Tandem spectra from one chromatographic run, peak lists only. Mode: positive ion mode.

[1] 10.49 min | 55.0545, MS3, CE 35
strong (>30%): 51.244

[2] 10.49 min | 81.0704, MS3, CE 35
strong (>30%): 64.520 64.634

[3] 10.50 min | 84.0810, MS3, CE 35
strong (>30%): 56.050 84.081
medium (5-30%): 55.055 82.065
weak (<5%): 67.054 74.785 77.788

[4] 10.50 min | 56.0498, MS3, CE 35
strong (>30%): 52.002 52.526 53.843

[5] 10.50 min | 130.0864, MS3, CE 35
strong (>30%): 76.191 124.719

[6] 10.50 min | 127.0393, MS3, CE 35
strong (>30%): 127.039
medium (5-30%): 53.039 83.635 109.030

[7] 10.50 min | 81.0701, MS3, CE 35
strong (>30%): 51.473 53.039 53.216 55.126 79.054

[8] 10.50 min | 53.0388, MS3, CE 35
strong (>30%): 50.437 51.024

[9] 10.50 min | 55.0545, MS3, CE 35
strong (>30%): 50.450 50.985 52.085 52.120 52.137 52.959

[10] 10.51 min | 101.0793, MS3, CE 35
strong (>30%): 57.875

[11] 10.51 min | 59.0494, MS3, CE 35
strong (>30%): 50.031 50.555 51.441 52.018 53.651 55.884

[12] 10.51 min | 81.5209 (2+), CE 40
strong (>30%): 56.965 58.505
medium (5-30%): 53.039 67.510 70.013 79.054
weak (<5%): 50.984 51.585 79.018 84.632 90.309

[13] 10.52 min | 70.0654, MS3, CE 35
strong (>30%): 70.065
medium (5-30%): 61.601 66.323 66.626
weak (<5%): 52.660 60.353 63.967 66.431 66.489 67.159

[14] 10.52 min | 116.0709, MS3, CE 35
strong (>30%): 76.170

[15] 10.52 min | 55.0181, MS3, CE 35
strong (>30%): 50.491 52.241 53.510

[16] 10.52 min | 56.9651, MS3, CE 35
strong (>30%): 56.965
medium (5-30%): 55.107

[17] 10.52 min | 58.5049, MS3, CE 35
strong (>30%): 50.600 51.098 53.193 55.409 55.708

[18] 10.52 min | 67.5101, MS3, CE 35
strong (>30%): 50.358 50.835 51.046 53.093 53.099 53.982 56.231 56.419 58.565 62.224 62.302 65.985

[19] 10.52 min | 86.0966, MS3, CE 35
strong (>30%): 50.129 51.180 52.700 54.989 60.698 60.734 61.286 61.853 62.019 62.292 66.712 68.203 75.844 84.001

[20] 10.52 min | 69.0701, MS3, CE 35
strong (>30%): 51.267 51.912 53.044 54.023 54.437 55.272 56.366 58.302 62.600 63.015 64.642 66.879

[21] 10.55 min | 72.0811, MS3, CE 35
strong (>30%): 72.081
medium (5-30%): 55.055 56.050 57.058 70.065

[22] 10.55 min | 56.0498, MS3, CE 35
strong (>30%): 56.050

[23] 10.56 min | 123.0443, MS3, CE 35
strong (>30%): 51.023 77.038 95.050 105.033 123.044
medium (5-30%): 50.222 67.055 120.437

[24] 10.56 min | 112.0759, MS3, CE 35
strong (>30%): 55.065 55.485 61.526 62.280 63.720 66.645 69.070 77.680 86.875 95.827 104.334
medium (5-30%): 53.099 98.083 99.702

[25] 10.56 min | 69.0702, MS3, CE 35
strong (>30%): 51.718 53.060 53.189 53.906 54.590 54.983 57.027 58.902 64.019 67.413

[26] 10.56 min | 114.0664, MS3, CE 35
strong (>30%): 58.754 61.916 62.912 85.818 95.642 96.247 98.012 98.563 99.862 100.635 101.046 105.232 105.912 107.317

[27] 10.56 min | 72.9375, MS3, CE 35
strong (>30%): 57.310 64.451 72.938

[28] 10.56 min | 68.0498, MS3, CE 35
strong (>30%): 52.742 60.160

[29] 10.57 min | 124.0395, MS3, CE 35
strong (>30%): 78.034 80.050 124.039
medium (5-30%): 57.932 63.685 96.045

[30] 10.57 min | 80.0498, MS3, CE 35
strong (>30%): 80.050
medium (5-30%): 53.039

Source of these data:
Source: Homo sapiens
MS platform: Thermo Fusion Tribrid Orbitrap
Sample: extract: 80% methanol with 0.1% formic acid; material: feces; treatment: defined diet; chromatography: Reversed phase; BEH C18 column (2.1 × 100 mm, 1.7 µm particle size; )
Project: Global profiling for human feces
